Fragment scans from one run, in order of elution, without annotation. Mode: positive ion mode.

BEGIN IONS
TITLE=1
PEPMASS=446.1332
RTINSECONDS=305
446.1391 100
402.1136 4
351.2187 8
249.1879 10
116.0733 5
60.0790 3
END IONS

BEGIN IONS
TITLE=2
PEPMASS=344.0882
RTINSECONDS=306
340.2187 13
327.0835 28
164.9940 9
164.0686 6
127.0939 3
98.9840 100
98.0921 7
END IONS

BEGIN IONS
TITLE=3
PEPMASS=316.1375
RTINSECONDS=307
301.0583 6
285.1326 2
283.0511 100
267.0205 18
250.9916 8
216.1011 14
213.1249 4
196.1038 5
196.0889 4
174.0876 5
143.0287 7
135.1145 3
116.0693 3
99.0902 3
73.0451 4
END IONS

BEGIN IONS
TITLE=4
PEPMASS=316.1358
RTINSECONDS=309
316.1389 6
301.0668 6
298.1426 4
283.0521 100
282.0566 7
267.0185 24
250.9825 8
236.1309 10
216.1028 8
209.0282 3
196.0931 12
154.0794 5
143.0308 8
114.0521 3
101.0570 3
98.9734 5
73.0453 3
END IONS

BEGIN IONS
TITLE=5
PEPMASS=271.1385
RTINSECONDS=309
271.1364 100
200.1021 25
193.1013 24
181.1055 39
166.1006 48
154.0578 7
144.0980 7
140.0685 27
134.0738 33
130.0938 7
127.0979 26
124.1087 19
123.0544 6
114.0634 12
97.0748 6
85.0275 21
70.0654 44
END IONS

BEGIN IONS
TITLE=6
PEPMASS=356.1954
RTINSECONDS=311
236.0331 47
236.0167 23
230.0962 38
214.1300 100
186.0989 35
130.0474 6
84.0800 5
70.0647 4
END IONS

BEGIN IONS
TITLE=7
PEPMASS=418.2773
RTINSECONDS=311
418.2811 100
372.0716 9
221.1510 9
197.1580 12
85.0244 3
47.0668 2
END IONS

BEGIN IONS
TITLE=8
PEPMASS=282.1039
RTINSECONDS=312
266.0263 100
264.1029 62
249.9859 36
161.0248 49
73.0427 20
END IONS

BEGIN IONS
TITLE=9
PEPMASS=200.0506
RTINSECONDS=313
154.0420 100
137.0151 35
128.0684 7
119.0735 26
118.0617 22
114.0599 23
113.0165 7
108.0420 19
101.9993 16
98.9737 74
95.0468 6
88.0192 15
83.0350 8
82.0614 8
74.0037 49
68.0475 9
56.0516 9
54.9882 8
END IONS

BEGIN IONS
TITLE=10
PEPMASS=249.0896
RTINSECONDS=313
156.0664 7
114.0529 14
104.0521 6
98.0276 5
97.0272 5
87.0617 61
86.0586 100
86.0281 5
85.0249 17
84.0473 8
72.0423 4
70.0622 4
69.0496 16
69.0308 10
68.0471 17
61.0271 4
61.0083 4
43.0172 5
END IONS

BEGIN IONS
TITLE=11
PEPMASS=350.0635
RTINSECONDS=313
304.1642 51
214.0457 100
159.0086 25
143.0343 35
141.0878 23
112.0768 21
84.0775 9
46.0624 20
END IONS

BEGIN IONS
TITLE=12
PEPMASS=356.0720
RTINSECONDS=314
342.9062 15
287.8931 19
278.1027 6
236.0317 100
180.0938 7
177.0898 2
143.0260 7
112.0864 10
76.0770 5
46.0617 5
END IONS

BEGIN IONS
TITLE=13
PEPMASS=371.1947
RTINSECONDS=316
353.1703 10
245.1060 40
239.0858 6
228.0766 38
201.1118 2
184.0876 100
136.0747 4
129.0518 11
125.0137 3
113.1058 4
111.0410 2
101.0596 7
76.0740 23
59.0729 3
END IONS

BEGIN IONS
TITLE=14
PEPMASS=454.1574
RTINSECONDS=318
454.1507 94
430.1847 16
430.1644 100
END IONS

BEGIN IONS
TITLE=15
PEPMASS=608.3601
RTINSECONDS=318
608.3654 100
432.3247 15
367.0142 10
END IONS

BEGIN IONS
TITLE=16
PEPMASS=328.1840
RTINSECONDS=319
310.1283 59
301.1677 29
292.1150 97
264.1200 87
246.1167 16
246.1077 26
244.0936 26
238.1380 39
221.0813 15
220.1260 22
210.0873 15
166.0870 56
162.0895 34
148.0537 16
144.0806 20
132.0758 38
120.0800 100
98.9797 50
END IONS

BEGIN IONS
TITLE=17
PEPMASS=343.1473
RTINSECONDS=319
223.1061 51
220.0381 17
210.1057 17
192.0646 47
150.0890 14
130.0612 65
120.0776 100
117.0486 12
90.0531 11
END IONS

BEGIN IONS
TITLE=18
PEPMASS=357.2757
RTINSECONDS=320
302.1157 8
258.1404 8
215.1827 19
211.1435 10
205.0807 7
187.1413 10
182.0763 100
175.1425 6
167.1034 15
159.1158 9
149.1318 20
149.0945 9
143.0298 92
135.1131 14
83.0854 16
81.0737 6
81.0670 6
70.0672 6
END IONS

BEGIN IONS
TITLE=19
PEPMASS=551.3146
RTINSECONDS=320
430.1755 15
430.1567 100
357.2829 30
351.1587 20
293.1046 12
222.0852 5
END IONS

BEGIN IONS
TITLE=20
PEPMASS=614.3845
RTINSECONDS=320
614.3849 3
515.2942 14
438.2558 2
358.0663 6
357.2786 100
356.0567 6
46.0636 3
END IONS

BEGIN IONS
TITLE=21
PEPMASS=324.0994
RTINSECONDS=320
279.0860 3
262.1290 24
216.1234 13
204.0590 100
162.0525 16
162.0420 3
160.0937 4
160.0658 8
118.0869 4
114.0885 2
104.9901 2
101.0538 3
62.9808 6
46.0635 6
END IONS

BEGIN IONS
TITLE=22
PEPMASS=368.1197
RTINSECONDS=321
361.1189 100
248.0783 11
247.0758 5
246.0765 53
230.1040 5
101.0616 17
END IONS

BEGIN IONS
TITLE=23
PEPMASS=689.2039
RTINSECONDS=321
689.2105 14
671.2606 11
599.2683 10
599.2357 34
569.1640 10
449.1313 100
388.0965 24
346.1392 5
END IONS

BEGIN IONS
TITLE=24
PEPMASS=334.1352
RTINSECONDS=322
317.1226 54
214.0500 100
153.0588 6
143.0321 24
127.0189 11
82.0678 18
END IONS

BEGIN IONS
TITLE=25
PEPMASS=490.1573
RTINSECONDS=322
472.1650 100
429.2176 10
331.0718 8
306.0919 32
226.0419 14
END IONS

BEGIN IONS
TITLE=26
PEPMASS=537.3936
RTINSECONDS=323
537.3994 87
504.1297 17
504.1084 29
430.1679 81
430.1400 11
416.0444 92
415.0353 40
342.0336 5
342.0138 31
299.3144 4
282.0552 100
281.0562 67
222.0898 23
221.0836 27
149.0465 13
148.0689 20
147.0628 9
END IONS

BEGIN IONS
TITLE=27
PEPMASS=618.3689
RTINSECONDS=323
618.3769 100
537.3964 17
222.0846 1
END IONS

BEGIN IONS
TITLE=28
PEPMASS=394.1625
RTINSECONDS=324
376.1478 16
279.1140 5
232.1131 4
215.0846 38
183.0980 4
159.0914 100
89.0578 5
70.0640 5
END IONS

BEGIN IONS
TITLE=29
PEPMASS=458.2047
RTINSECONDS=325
315.1797 100
151.0800 21
151.0704 28
END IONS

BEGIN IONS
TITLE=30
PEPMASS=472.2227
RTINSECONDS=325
436.2102 26
352.1870 33
279.1668 59
279.1560 8
261.1498 55
232.1271 15
165.0909 100
127.0766 17
112.0753 17
END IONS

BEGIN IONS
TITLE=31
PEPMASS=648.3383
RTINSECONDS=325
648.3362 100
472.3082 99
432.3251 7
414.3143 17
414.2982 2
END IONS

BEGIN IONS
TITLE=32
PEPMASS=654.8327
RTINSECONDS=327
528.8539 5
499.8325 3
486.8423 100
446.8657 3
446.8434 2
380.8786 16
128.9547 14
END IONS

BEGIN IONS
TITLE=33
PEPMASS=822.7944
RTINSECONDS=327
756.8556 6
756.8015 11
740.8116 9
740.7740 42
678.8018 6
658.8027 4
658.7776 10
608.3444 14
606.7860 3
606.2843 3
605.8105 6
605.7839 25
592.8048 100
553.3225 5
552.8184 39
552.7814 4
END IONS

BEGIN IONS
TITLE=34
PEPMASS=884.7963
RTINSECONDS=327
822.7939 77
822.7061 4
780.8032 4
780.7735 12
740.7862 15
698.7599 4
678.7798 4
678.7505 3
658.7655 3
640.8712 3
636.8372 3
636.7974 13
615.3318 5
608.3270 4
606.8024 5
606.2922 9
605.8004 45
592.8075 100
END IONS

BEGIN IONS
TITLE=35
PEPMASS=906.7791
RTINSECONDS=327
862.8268 9
862.7809 95
846.7677 30
824.7867 4
822.8087 4
822.7851 8
780.7867 33
764.7694 5
740.7792 6
731.7396 4
662.3252 3
661.3223 6
658.8327 2
658.7772 100
629.3368 3
605.7990 15
594.8350 6
592.8053 12
END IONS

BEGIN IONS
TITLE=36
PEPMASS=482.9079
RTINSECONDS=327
446.8568 5
356.9169 29
340.8892 5
318.9455 3
318.9246 4
316.9265 21
274.9126 100
268.9989 5
236.9227 6
234.9202 18
186.9968 45
128.9517 14
104.9912 27
END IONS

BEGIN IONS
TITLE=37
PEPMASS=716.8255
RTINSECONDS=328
716.8210 10
634.8190 84
612.8870 6
572.8182 3
552.9564 3
552.8417 8
552.8136 75
549.9360 4
534.9127 3
488.8502 6
486.8440 100
456.9748 6
456.9593 5
446.8449 9
374.9850 3
374.9626 10
292.9637 88
128.9528 23
END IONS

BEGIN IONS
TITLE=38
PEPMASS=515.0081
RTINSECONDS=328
268.9998 100
186.9953 67
104.9915 15
END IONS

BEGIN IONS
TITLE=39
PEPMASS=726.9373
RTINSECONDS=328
644.9361 17
620.9748 2
610.8557 3
562.9343 70
538.9692 10
480.9300 100
456.9680 18
398.9265 51
374.9612 12
316.9228 19
292.9609 28
269.0013 3
128.9514 4
END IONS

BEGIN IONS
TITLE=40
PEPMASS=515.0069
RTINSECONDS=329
269.0002 100
186.9956 72
104.9916 15
END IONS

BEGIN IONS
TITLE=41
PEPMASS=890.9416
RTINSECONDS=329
809.4547 4
808.9460 48
784.9759 9
768.4347 3
767.9437 9
726.9432 100
702.9803 25
685.9387 3
644.9366 71
620.9760 28
562.9321 24
538.9674 26
480.9288 10
456.9622 10
398.9270 2
374.9651 3
292.9609 2
269.0017 8
END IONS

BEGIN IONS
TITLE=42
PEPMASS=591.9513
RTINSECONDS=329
587.8885 9
586.8968 53
563.9286 4
562.9279 25
509.9663 5
504.8953 29
480.9306 44
427.9514 9
422.8852 7
398.9235 21
345.9506 12
316.9216 23
293.9688 3
292.9612 25
269.0002 24
186.9955 28
128.9530 100
104.9921 8
END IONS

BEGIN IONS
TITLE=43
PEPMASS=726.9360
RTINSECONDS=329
692.8693 2
644.9359 16
562.9348 78
515.0099 8
480.9308 100
433.0112 27
398.9268 51
351.0042 7
316.9231 23
292.9633 4
268.9992 35
186.9948 5
128.9535 3
END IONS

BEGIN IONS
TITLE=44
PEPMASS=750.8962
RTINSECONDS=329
668.9026 31
644.9571 3
644.9325 7
627.8912 4
586.8969 100
562.9317 15
505.0595 7
504.8881 57
504.0605 3
480.9335 24
423.0522 2
422.8926 10
398.9281 11
341.0442 3
340.0492 5
316.9326 4
269.0013 3
128.9526 7
END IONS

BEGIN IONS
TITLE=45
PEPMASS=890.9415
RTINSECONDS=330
890.9507 4
808.9463 47
768.4476 4
767.9667 2
767.9451 13
727.4504 4
726.9388 100
685.9431 5
679.0146 5
644.9372 78
597.0163 10
562.9337 27
515.0099 51
480.9278 9
433.0077 23
351.0007 4
268.9995 18
186.9925 3
END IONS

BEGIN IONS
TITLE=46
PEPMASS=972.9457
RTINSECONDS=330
972.9497 15
891.4512 4
890.9509 79
866.9847 14
850.4489 5
849.9446 20
809.4498 3
808.9480 100
784.9829 29
767.9523 7
726.9443 58
702.9796 21
644.9385 30
620.9753 11
562.9332 6
538.9731 6
480.9308 3
268.9983 8
END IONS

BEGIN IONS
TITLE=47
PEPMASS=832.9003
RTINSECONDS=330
832.8993 6
808.9374 4
750.9052 51
709.9033 6
702.9858 10
668.8988 100
627.8989 4
620.9814 30
586.8969 70
586.0640 3
538.9721 63
504.8937 15
456.9688 45
422.8887 3
374.9649 17
292.9600 21
269.0006 8
128.9530 3
END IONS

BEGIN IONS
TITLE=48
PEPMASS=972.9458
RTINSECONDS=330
972.9565 12
931.9677 4
891.4457 5
890.9532 85
866.9908 23
850.4491 6
849.9442 27
809.4553 6
808.9467 100
784.9840 41
767.9405 9
726.9418 53
702.9786 32
644.9360 21
620.9778 21
562.9254 5
538.9769 8
269.0006 12
END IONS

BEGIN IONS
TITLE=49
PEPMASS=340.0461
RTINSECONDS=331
176.0410 93
158.0297 7
134.0186 32
104.9921 100
END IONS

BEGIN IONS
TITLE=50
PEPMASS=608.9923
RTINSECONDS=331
539.9763 7
538.9737 100
457.9729 6
456.9693 72
433.0038 3
374.9670 51
293.9638 3
292.9622 64
270.0023 2
268.9995 70
186.9957 68
176.0406 3
128.9539 5
104.9914 33
END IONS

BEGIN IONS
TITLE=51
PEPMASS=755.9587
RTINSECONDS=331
750.9306 3
750.9009 10
726.9384 10
668.8936 8
644.9393 7
591.9649 3
562.9294 5
538.9685 3
515.0086 4
509.9484 3
480.9249 4
456.9702 9
374.9655 14
292.9616 100
268.9999 44
186.9965 19
128.9531 24
104.9913 7
END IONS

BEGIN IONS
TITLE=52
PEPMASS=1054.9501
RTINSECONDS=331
1054.9561 28
1013.9649 10
973.4522 9
972.9551 93
948.9863 14
932.4556 10
931.9578 29
891.4484 4
890.9492 100
866.9902 29
849.9475 9
808.9444 39
784.9800 18
726.9405 15
702.9751 10
644.9380 5
620.9750 3
268.9969 6
END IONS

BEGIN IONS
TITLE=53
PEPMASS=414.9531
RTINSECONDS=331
186.9946 19
128.9518 30
104.9921 100
END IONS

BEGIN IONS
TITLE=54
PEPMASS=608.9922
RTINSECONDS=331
539.9773 5
538.9703 81
457.9712 3
456.9677 65
433.0005 3
374.9634 45
292.9601 53
270.0029 3
268.9990 72
186.9948 100
128.9529 5
104.9914 68
END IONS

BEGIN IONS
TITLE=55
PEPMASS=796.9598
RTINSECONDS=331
774.8547 5
750.8957 21
726.9406 10
673.9604 5
668.8949 10
644.9319 7
632.9557 7
591.9531 5
562.9343 4
515.0145 5
433.0027 6
374.9681 4
351.0008 6
292.9591 21
268.9989 100
186.9954 45
128.9509 13
104.9900 8
END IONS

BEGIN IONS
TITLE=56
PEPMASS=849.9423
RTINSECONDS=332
832.9026 15
768.4496 6
767.9395 15
727.4434 14
726.9391 61
686.4518 16
685.9367 74
669.8986 6
668.8875 7
645.4383 5
644.9327 27
603.9340 16
586.9011 5
292.9601 26
268.9991 100
186.9949 22
128.9519 9
104.9911 7
END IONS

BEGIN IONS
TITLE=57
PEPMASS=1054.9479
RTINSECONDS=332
1054.9543 26
1014.4556 3
1013.9531 10
973.4557 6
972.9493 100
932.4522 8
931.9500 29
891.4462 4
890.9488 98
849.9468 9
808.9446 41
726.9382 20
644.9362 6
268.9970 6
END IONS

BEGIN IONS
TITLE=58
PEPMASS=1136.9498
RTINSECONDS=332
1136.9576 40
1096.4639 9
1095.9602 19
1055.4597 14
1054.9569 100
1030.9934 14
1014.4567 10
1013.9597 27
973.4451 5
972.9547 84
949.0131 8
948.9778 14
931.9584 9
890.9467 22
866.9836 14
808.9467 15
784.9853 7
268.9984 6
END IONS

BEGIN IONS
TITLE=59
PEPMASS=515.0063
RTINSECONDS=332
268.9993 100
186.9952 72
104.9913 15
END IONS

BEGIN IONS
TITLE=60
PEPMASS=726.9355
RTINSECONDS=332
726.9351 4
692.8586 3
668.9009 3
644.9307 18
562.9299 70
480.9283 100
456.9659 7
398.9247 54
374.9629 10
316.9222 22
292.9610 59
268.9993 11
186.9960 6
128.9533 15
END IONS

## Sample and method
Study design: Metabolites in vinegar were profiled by UPLC-QTOF-MS.
Preparation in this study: UPLC-QTOF-MS of vinegar, positive mode.
Run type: pooled QC
Method: positive mode UPLC-QTOF
Project: Analysis of metabolites in vinegar using UPLC-Qtof-MS
MassIVE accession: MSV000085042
